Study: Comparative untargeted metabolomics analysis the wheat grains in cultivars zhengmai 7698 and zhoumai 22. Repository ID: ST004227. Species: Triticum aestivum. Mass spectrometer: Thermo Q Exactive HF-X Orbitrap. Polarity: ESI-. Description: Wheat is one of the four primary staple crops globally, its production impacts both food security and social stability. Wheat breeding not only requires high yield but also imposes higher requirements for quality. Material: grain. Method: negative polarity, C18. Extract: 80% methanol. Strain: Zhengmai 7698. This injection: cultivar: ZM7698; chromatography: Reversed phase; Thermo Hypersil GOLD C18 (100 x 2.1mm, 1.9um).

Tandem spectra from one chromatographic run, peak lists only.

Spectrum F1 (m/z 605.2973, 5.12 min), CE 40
strong (>30%): 537.3087
medium (5-30%): 91.8847 172.8808 301.0000

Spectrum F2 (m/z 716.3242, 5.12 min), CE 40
strong (>30%): 56.9312 119.8359 287.8969 300.9738 301.0434

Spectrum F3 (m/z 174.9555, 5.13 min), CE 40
strong (>30%): 118.9652 146.9603
medium (5-30%): 174.9556

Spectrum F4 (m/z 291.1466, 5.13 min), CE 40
strong (>30%): 119.0491
medium (5-30%): 215.1883

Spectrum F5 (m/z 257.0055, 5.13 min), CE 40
strong (>30%): 104.9957 128.9972 132.9911 152.9961 173.0048 193.0087 210.9525 213.0189 257.0078
medium (5-30%): 70.9933 78.9993 92.9954 102.9991 111.0064 113.0016 125.0023 127.0875 142.9926 166.9603 182.9558 211.1114 228.9614 237.0014

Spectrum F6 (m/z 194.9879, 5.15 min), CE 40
strong (>30%): 130.9916
medium (5-30%): 123.0440 126.9991 147.0054 150.0316 151.0393 154.9958 165.0194 165.0544 166.9928 175.0003 177.0192 180.0052 180.0426 194.9909
weak (<5%): 121.0299 125.0612 128.9961 149.0250

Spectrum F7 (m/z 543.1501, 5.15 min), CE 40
strong (>30%): 216.0345 300.9912
medium (5-30%): 71.0132 216.0094 391.8326 543.1526

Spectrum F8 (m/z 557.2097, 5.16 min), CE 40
strong (>30%): 59.0129 101.0240 413.1743 557.2097
medium (5-30%): 57.0337 71.0130 85.0289 89.0237 113.0240 116.9282 118.0079 161.0454 251.1154 300.9730 301.0043 301.1962 462.9549

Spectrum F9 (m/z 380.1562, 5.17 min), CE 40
strong (>30%): 146.0815 380.1611
medium (5-30%): 59.0127 71.0127 101.0239 113.0240 300.9984
weak (<5%): 85.0286 88.0394 89.0235 129.0552 130.0587 225.7616 250.0655 277.3021 308.1383 312.0878

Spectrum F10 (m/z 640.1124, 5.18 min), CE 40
strong (>30%): 91.0867 300.9800 301.0106 602.1921

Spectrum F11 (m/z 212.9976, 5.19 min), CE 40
strong (>30%): 144.9897 212.9977
medium (5-30%): 116.9946 128.9962 129.0162 164.9961 172.9868 192.9933 193.0122
weak (<5%): 94.9934 99.0049 109.0093 118.9938 125.0035 125.0242 145.0516 149.0029 149.0238 149.0431 151.0014 152.9985 167.0328 169.0873 173.0034 181.0150

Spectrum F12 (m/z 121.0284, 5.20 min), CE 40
strong (>30%): 121.0283
medium (5-30%): 62.3677
weak (<5%): 58.5742 58.9987 89.0372

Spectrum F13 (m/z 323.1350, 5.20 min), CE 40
strong (>30%): 59.0126 89.0232 323.1346
medium (5-30%): 71.0127 85.0283 96.9684 101.0233 113.0234 119.0339 277.0061
weak (<5%): 73.0289 78.9585 95.0133 96.9591 99.0085 125.0241 131.0350 154.9935 161.0473 179.0573 220.9844 301.0058

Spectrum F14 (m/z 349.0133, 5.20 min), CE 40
strong (>30%): 213.0128 259.0180 303.0081 321.0195
medium (5-30%): 50.9065 87.9249 96.9596 102.9484 103.9199 118.9422 127.9443 128.9977 129.9606 130.0664 149.0255 161.0028 179.0725 181.0114 215.1628 215.2052 215.2418 224.9996 275.0174 300.9900 319.1454 334.1679 349.0181

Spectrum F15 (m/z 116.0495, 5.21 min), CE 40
strong (>30%): 116.0494
medium (5-30%): 55.4286 61.3862 62.4386 64.2424 71.7541 76.3977 113.1073

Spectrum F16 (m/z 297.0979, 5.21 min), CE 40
strong (>30%): 166.0265 181.0501 297.0989
medium (5-30%): 96.9599 116.9953 128.9965 132.9911 144.9913 151.0032 160.0408 163.0409 164.9981 177.0205 178.0647 192.9936 213.0007 216.0542 216.0902 229.1575
weak (<5%): 94.9938 152.9970 169.0103 172.9875 173.0046 182.9884 195.0080 197.0047 214.9957

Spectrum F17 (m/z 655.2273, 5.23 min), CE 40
strong (>30%): 116.0506 203.0822 214.7820 214.8083 225.0647 429.1542 451.1368
medium (5-30%): 57.0024 74.0241 130.0660 159.0936 196.1941 300.9671 301.0005 495.9529 560.6503

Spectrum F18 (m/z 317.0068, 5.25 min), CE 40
strong (>30%): 112.9848 128.9968 149.0037 157.9937 160.0107 164.9975 169.0101 189.0171 192.9936 213.0009 214.9966 271.0622 289.0682 317.0115
medium (5-30%): 111.9892 116.0508 119.0525 123.0070 132.0153 139.9843 144.9911 163.0413 166.9960 168.9946 203.0840 233.0070 253.0140 301.0013

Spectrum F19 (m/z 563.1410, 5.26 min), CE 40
strong (>30%): 563.1408
medium (5-30%): 297.0770 353.0670 383.0774 443.0995
weak (<5%): 117.0347 135.0457 161.0250 203.0365 282.0568 283.0632 295.0600 296.0720 300.9832 307.0632 309.0800 311.0612 323.0611 325.0728 328.0632 337.0768 365.0679 383.0240 395.0831 413.0937 425.0951 473.1094 545.1370

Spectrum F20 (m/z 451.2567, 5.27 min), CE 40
strong (>30%): 225.0642
medium (5-30%): 130.0652 227.1541 300.9960 309.1939 421.2450
weak (<5%): 59.0130 129.0582 157.0780 225.0404 339.2091 407.1431

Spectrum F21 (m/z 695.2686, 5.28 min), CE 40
strong (>30%): 203.0851 218.9385 218.9642
medium (5-30%): 70.9431 99.8753 207.2404

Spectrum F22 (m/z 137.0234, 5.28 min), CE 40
strong (>30%): 137.0233
medium (5-30%): 52.0585 62.3474 69.4220 86.8709

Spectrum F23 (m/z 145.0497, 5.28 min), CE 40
strong (>30%): 84.9477 120.7212 136.5186

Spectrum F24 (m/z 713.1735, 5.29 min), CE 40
strong (>30%): 300.9923 425.0930 545.1270
medium (5-30%): 104.8489 265.9915 335.0608 365.0673 583.5047

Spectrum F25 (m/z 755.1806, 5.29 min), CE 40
strong (>30%): 300.9812 301.0348 425.0943 545.1363 558.8812
medium (5-30%): 179.0296 326.6882 358.3015 435.3400

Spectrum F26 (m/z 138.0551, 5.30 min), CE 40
strong (>30%): 60.4882 61.2347 62.3930 93.8861 113.9047 123.0099

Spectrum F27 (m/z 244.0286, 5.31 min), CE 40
strong (>30%): 95.9750 164.0709 244.0287
medium (5-30%): 72.0085 79.9562 80.9640 118.0651 147.0443
weak (<5%): 64.9695 226.0206

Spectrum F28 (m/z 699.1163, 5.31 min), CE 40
strong (>30%): 217.1460 217.1722 300.9879 563.1471
medium (5-30%): 247.7848

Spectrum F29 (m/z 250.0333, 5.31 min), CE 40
strong (>30%): 138.0550
medium (5-30%): 123.0314 204.0277 214.7513
weak (<5%): 206.0462

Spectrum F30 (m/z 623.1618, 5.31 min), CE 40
strong (>30%): 623.1617
medium (5-30%): 54.9509 269.0479 296.7446 297.0452 298.0526 300.9975 312.0321 327.0561 341.0721 563.1469

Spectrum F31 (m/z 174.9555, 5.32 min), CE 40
strong (>30%): 118.9652 146.9603
medium (5-30%): 174.9555
weak (<5%): 87.0077 101.0232 154.9933 160.9759

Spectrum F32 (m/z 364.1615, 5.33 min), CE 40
strong (>30%): 184.0974 364.1618
medium (5-30%): 59.0126 71.0126 89.0232 101.0242 116.0706 140.1070 217.8873
weak (<5%): 113.0243 119.0346 217.9130

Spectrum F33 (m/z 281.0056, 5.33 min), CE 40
strong (>30%): 96.9590 281.0064
medium (5-30%): 113.0206 128.9960 132.9905 133.0272 136.0165 137.0041 144.9910 148.0521 151.0406 152.9974 156.9918 157.0113 164.9977 176.9981 177.0182 179.0144 192.9922 193.0518 194.9884 197.0034 212.9988 219.0700 237.0797 240.9946 261.0009 263.1033

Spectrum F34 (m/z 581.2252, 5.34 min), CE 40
strong (>30%): 581.2305
medium (5-30%): 59.0131 71.0131 77.8900 89.0241 149.0242 161.0246 162.0330 190.0282 193.0520 205.0533 223.0634 249.8696 265.0759 300.9712 301.0127 419.1751 451.4529 563.1829

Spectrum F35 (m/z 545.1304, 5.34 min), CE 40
strong (>30%): 425.0878 545.1295
medium (5-30%): 117.0337 217.1876 307.0617 335.0560 365.0669
weak (<5%): 173.0242 185.0266 217.0165 305.0497 306.0576 424.9952 455.1082

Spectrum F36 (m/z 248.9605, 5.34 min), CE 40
strong (>30%): 112.9845
medium (5-30%): 87.0083 116.9946 118.9938 120.9909 128.9979 136.9845 144.9902 145.0111 160.9865 161.0037 162.0315 164.9980 165.0178 177.0550 178.9955 180.9928 182.9889 185.0051 188.9992 208.9852 209.0070 215.9087 219.0324 228.9905
weak (<5%): 71.0130 132.9905 180.9743

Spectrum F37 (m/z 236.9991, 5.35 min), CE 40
strong (>30%): 132.9897 152.9959 173.0024 236.9993
medium (5-30%): 80.9646 92.9952 104.9946 119.0492 120.9902 125.0028 128.9968 140.9957 142.9927 149.0030 151.0021 168.9922 169.0112 170.9887 176.9989 188.9986 193.0124 196.9876 197.0063 216.2429 216.2698 216.9937 217.0131
weak (<5%): 208.9862

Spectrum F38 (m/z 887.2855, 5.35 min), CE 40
strong (>30%): 190.0278 300.9709 301.0198 316.3409

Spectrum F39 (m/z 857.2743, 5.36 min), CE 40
strong (>30%): 190.0270 205.0523 214.9371
medium (5-30%): 74.0945 143.8497 149.0241 164.0482 175.0047 301.0051 701.6622 834.9316

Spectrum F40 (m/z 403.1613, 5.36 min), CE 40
strong (>30%): 59.0126 71.0132 89.0239 96.9598 101.0238 119.0357 153.0195 161.0452 249.0656 300.9777 357.1611 371.0921 403.1633
medium (5-30%): 73.0290 113.0240 241.1463

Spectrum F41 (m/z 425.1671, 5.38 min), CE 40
strong (>30%): 59.0127 71.0127 75.0076 85.0283 87.0077 99.0076 113.0234 117.0336 335.0562
medium (5-30%): 57.0337 72.9925 73.0288 89.0237 95.0132 96.9592 101.0234 151.0076 173.0256 175.0257 185.0257 189.0206 217.0150 249.1366 300.9871 305.0496 306.0571 307.0648 365.0647

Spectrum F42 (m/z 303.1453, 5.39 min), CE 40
strong (>30%): 284.9747
medium (5-30%): 59.0127 96.9597 128.9964 134.0376 154.9936 167.0354 170.9882 175.0004 177.0447 178.9948 179.0137 198.9834 199.0013 199.0209 214.9975 215.2240 215.2504 234.9800 267.1020 268.9432 301.0072
weak (<5%): 80.0555 104.9949 123.0077 194.9887 243.1241 260.0375

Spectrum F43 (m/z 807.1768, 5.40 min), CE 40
strong (>30%): 251.7932 300.9963 418.2344 749.1848

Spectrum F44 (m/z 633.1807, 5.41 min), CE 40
strong (>30%): 150.0333 165.0570 215.0896 215.1157 300.9991 425.1228
medium (5-30%): 134.0377 193.1431 222.1327 242.8531 359.1534 466.5074

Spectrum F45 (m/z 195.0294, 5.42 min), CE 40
strong (>30%): 130.9916 136.0157 195.0289
medium (5-30%): 150.0314 151.0392 165.0550 180.0058
weak (<5%): 154.9935 175.0005 180.0423

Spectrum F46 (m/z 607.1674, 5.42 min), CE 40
strong (>30%): 59.0129 323.0559 607.1664
medium (5-30%): 297.0407 298.0516 300.9782 308.0353 359.1552 443.1042

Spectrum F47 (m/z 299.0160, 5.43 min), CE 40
strong (>30%): 111.0055 116.9958 120.9909 127.0009 128.9948 131.0121 137.0236 147.0076 151.0164 154.9959 166.9951 175.0010 182.9900 194.9888 195.0094 197.0053 214.9958 215.0127 235.0233 279.0163
medium (5-30%): 92.9950 151.0039 170.9886 176.9974 210.9834 231.1257 284.0363 284.0720

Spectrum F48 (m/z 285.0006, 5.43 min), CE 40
strong (>30%): 92.9953 104.9955 116.9947 128.9972 132.9897 137.0012 152.9962 154.9939 157.0096 160.9864 178.9942 180.9930 182.9893 197.0474 200.9972 202.9959 215.7505 216.9898 217.1080 220.9857 221.0063 244.9841 264.9911 268.9431
medium (5-30%): 93.0150 94.9934 161.0038 181.0108

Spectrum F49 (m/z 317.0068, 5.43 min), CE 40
strong (>30%): 112.9843 169.0077 287.0922
medium (5-30%): 92.9952 96.9593 108.0215 116.9952 118.9419 123.0075 123.0453 128.9962 144.9915 147.0079 149.0008 164.9965 166.9944 172.9868 180.9746 189.0173 192.9934 212.9967 216.7722 216.7982 233.0069 253.0146 276.9966 284.9771 317.0096

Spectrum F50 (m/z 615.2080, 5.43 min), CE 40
strong (>30%): 193.0502 213.8590
medium (5-30%): 76.8767 150.0327 165.0565 178.0280 181.0518 232.8953 300.9980 496.9245
weak (<5%): 50.0496

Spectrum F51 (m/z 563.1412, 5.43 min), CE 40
strong (>30%): 563.1409
medium (5-30%): 297.0775 353.0669 383.0772 401.1238
weak (<5%): 71.0132 117.0344 151.0406 161.0249 175.0416 191.0361 253.0884 282.0561 283.0645 295.0662 296.0740 300.9786 311.0600 323.0602 325.0709 328.0624 337.0754 355.0867 365.0734 413.0961 425.0946 443.0976 473.1180
